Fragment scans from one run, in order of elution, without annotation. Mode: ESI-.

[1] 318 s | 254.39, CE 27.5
74.98 [1]
120.93 [1]
156.99 [1]
167.89 [2]
184.93 [1]
197.24 [15]
207.04 [1]
209.42 [3]
211.06 [5]
233.53 [9]
234.42 [28]
235.45 [5]
238.00 [37]
238.97 [3]
254.38 [100]

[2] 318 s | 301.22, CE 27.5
203.21 [5]
257.16 [100]
283.13 [4]

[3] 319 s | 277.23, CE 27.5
179.15 [7]
205.22 [2]
219.10 [4]
233.20 [100]
234.28 [5]
257.19 [5]
258.54 [4]
259.21 [40]
260.17 [4]
275.30 [3]

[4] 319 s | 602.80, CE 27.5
257.25 [35]
258.15 [4]
276.70 [6]
277.30 [69]
278.29 [11]
301.19 [100]
302.22 [10]
303.17 [2]

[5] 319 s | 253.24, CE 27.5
83.00 [1]
97.01 [2]
111.05 [1]
141.16 [1]
235.20 [18]
236.14 [4]
253.23 [100]

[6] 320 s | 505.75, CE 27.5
181.87 [3]
210.10 [5]
212.39 [24]
232.00 [4]
241.06 [5]
251.93 [3]
252.96 [6]
281.11 [3]
291.40 [8]
322.31 [4]
323.21 [4]
324.20 [19]
334.73 [14]
350.16 [26]
351.46 [43]
365.17 [31]
366.64 [9]
387.09 [5]
397.04 [2]
403.11 [3]
407.60 [4]
413.20 [23]
415.42 [5]
421.56 [4]
434.48 [17]
448.48 [10]
461.98 [19]
475.32 [96]
476.36 [45]
477.36 [33]
478.59 [21]
487.46 [100]
488.29 [18]
489.29 [7]
505.49 [44]

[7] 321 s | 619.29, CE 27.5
223.01 [4]
241.05 [34]
259.24 [9]
303.24 [100]
304.30 [15]
315.16 [46]
316.12 [4]
333.07 [3]
439.16 [62]
440.34 [10]

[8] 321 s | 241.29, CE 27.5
223.14 [5]
224.04 [1]
241.15 [100]

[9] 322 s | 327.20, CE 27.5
191.19 [9]
229.29 [3]
283.20 [100]

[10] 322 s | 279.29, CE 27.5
243.31 [3]
259.05 [4]
261.24 [100]
262.22 [15]
279.35 [3]

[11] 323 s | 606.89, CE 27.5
259.25 [11]
279.24 [52]
280.29 [10]
303.20 [100]
304.26 [14]

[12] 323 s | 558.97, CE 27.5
279.28 [28]
297.32 [11]
329.18 [2]
427.43 [100]
428.40 [18]
457.47 [2]
489.43 [3]
495.67 [3]
501.47 [2]

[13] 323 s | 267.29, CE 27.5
83.09 [3]
95.00 [2]
96.94 [1]
140.35 [2]
169.01 [3]
231.24 [3]
249.23 [51]
250.18 [23]
267.31 [100]

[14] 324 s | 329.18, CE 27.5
231.19 [7]
251.23 [3]
285.27 [100]
311.22 [5]

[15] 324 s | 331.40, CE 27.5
231.19 [3]
232.21 [6]
252.30 [3]
285.42 [12]
286.26 [100]
287.38 [13]
312.17 [7]
313.21 [45]
314.25 [11]

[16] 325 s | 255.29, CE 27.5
165.92 [1]
237.27 [22]
238.15 [4]
238.93 [1]
255.25 [100]

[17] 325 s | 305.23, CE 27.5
205.10 [2]
207.23 [5]
219.21 [3]
261.25 [100]
262.34 [3]
285.33 [5]
287.27 [29]
288.24 [5]
289.09 [2]
303.24 [5]

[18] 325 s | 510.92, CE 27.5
152.96 [16]
154.82 [6]
208.25 [8]
211.11 [8]
226.93 [70]
228.14 [9]
265.32 [8]
281.23 [61]
282.22 [44]
283.28 [100]
284.36 [70]
308.18 [48]
309.16 [21]
324.57 [10]
325.41 [14]
353.39 [15]
382.11 [12]
403.37 [9]
413.23 [15]
423.35 [21]
424.26 [7]
443.75 [9]
450.10 [22]
454.82 [38]
463.65 [8]
464.45 [39]
465.47 [6]
467.36 [14]
473.52 [16]
478.57 [28]
479.54 [63]
481.60 [12]
492.55 [14]
493.76 [16]
494.40 [15]
497.41 [64]

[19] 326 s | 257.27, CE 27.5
238.33 [53]
239.26 [8]
257.30 [100]

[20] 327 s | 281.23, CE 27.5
82.56 [5]
149.90 [4]
167.53 [4]
245.37 [3]
261.37 [7]
263.25 [100]
264.33 [22]
281.32 [88]

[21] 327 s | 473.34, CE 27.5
205.11 [65]
206.14 [8]
267.10 [17]
268.13 [3]
401.19 [2]
416.34 [3]
443.30 [13]
444.35 [4]
457.29 [74]
458.27 [64]
459.33 [12]
473.35 [100]

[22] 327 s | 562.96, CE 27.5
221.03 [23]
232.99 [8]
264.89 [12]
279.50 [8]
281.25 [12]
282.20 [12]
291.22 [11]
294.41 [19]
297.03 [60]
297.64 [9]
311.57 [34]
313.58 [9]
325.26 [100]
335.42 [19]
338.45 [9]
365.50 [16]
366.36 [55]
401.56 [17]
428.32 [19]
429.34 [16]
430.30 [10]
431.27 [31]
463.38 [10]
501.07 [26]
506.28 [11]
508.52 [8]
517.88 [10]
519.39 [36]
532.46 [24]
533.72 [53]
534.48 [11]
535.38 [12]
543.50 [14]
544.69 [29]
545.49 [41]
548.47 [10]

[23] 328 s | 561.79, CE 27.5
240.33 [51]
246.46 [37]
280.18 [28]
281.34 [18]
334.44 [16]
339.47 [17]
364.34 [9]
398.35 [26]
427.54 [72]
428.34 [35]
430.51 [57]
435.28 [37]
437.21 [12]
441.97 [32]
445.10 [100]
499.46 [12]
503.21 [17]
509.73 [15]
520.91 [21]
532.35 [13]
544.52 [21]
560.11 [13]

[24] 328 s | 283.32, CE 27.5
95.09 [2]
112.12 [2]
170.10 [4]
264.29 [100]
265.35 [13]
283.14 [28]

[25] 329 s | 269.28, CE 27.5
224.74 [1]
241.37 [1]
251.20 [29]
252.32 [4]
269.32 [100]

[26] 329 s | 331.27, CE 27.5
233.25 [13]
287.26 [76]
288.40 [11]
313.27 [100]
314.30 [26]
331.21 [5]

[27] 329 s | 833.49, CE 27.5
241.01 [23]
253.19 [19]
254.24 [5]
255.27 [44]
256.19 [6]
279.25 [32]
280.17 [5]
297.04 [26]
314.99 [4]
389.18 [29]
390.27 [7]
391.28 [74]
392.33 [10]
407.26 [3]
409.27 [3]
415.18 [20]
416.31 [3]
551.27 [58]
552.51 [24]
553.36 [100]
554.30 [17]
569.30 [8]
570.26 [4]
571.45 [20]
572.41 [7]
577.26 [34]
578.41 [10]
595.25 [5]
671.47 [3]
699.59 [24]
700.61 [20]
701.62 [6]
741.66 [31]
742.73 [17]
743.60 [6]
756.65 [5]

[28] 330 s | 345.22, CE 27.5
313.28 [100]
314.32 [20]
327.24 [5]
331.25 [5]

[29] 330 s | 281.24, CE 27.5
197.25 [3]
237.12 [2]
263.12 [100]
264.30 [10]
281.19 [40]

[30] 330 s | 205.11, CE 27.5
189.17 [4]
190.13 [1]
205.17 [100]

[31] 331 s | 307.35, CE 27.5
263.33 [3]
271.41 [4]
279.14 [3]
287.36 [5]
288.58 [5]
289.25 [100]
290.19 [28]

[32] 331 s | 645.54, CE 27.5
253.25 [3]
283.31 [22]
361.31 [27]
362.28 [6]
391.26 [4]
583.58 [6]
584.77 [2]
627.50 [100]
628.63 [46]

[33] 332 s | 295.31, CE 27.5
128.05 [3]
156.20 [2]
171.06 [3]
181.25 [4]
183.04 [8]
185.08 [3]
189.11 [2]
197.08 [3]
210.01 [4]
211.12 [4]
225.09 [4]
236.15 [3]
237.16 [15]
238.02 [4]
239.11 [6]
241.37 [3]
250.17 [2]
251.17 [4]
263.42 [2]
265.60 [10]
266.79 [3]
275.26 [5]
277.26 [100]
278.27 [21]
279.38 [8]
280.35 [8]
281.31 [7]
291.30 [4]
293.27 [7]
295.21 [29]

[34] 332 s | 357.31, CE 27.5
259.31 [13]
279.26 [6]
313.25 [100]
314.24 [4]
339.20 [11]
340.45 [2]

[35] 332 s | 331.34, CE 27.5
313.41 [100]
314.39 [14]
331.32 [2]

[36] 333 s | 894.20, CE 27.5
481.30 [8]
490.61 [2]
533.51 [2]
565.14 [13]
566.28 [2]
730.71 [11]
731.72 [7]
745.63 [4]
747.45 [23]
771.56 [11]
772.74 [6]
773.45 [19]
774.37 [8]
815.42 [4]
817.34 [7]
818.26 [6]
819.68 [2]
830.49 [5]
832.44 [100]
833.54 [9]
834.69 [19]
835.63 [3]
840.83 [2]

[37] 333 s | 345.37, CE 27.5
313.29 [100]
314.29 [16]
327.26 [2]
331.24 [4]

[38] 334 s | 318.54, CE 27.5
262.05 [21]
273.37 [9]
297.80 [38]
298.60 [100]
299.44 [10]
303.54 [4]

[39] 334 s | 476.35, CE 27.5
279.25 [100]
280.20 [8]

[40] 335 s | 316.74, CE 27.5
135.33 [3]
273.15 [3]
285.56 [23]
296.50 [12]
297.61 [100]

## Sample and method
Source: Rattus norvegicus
Mass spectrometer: Thermo Q Exactive Orbitrap
Material: brain tissue
Method: negative mode, reversed phase C18-PFP
Sample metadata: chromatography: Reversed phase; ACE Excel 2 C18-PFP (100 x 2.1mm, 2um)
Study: Cocaine administration and withdrawal
Accession: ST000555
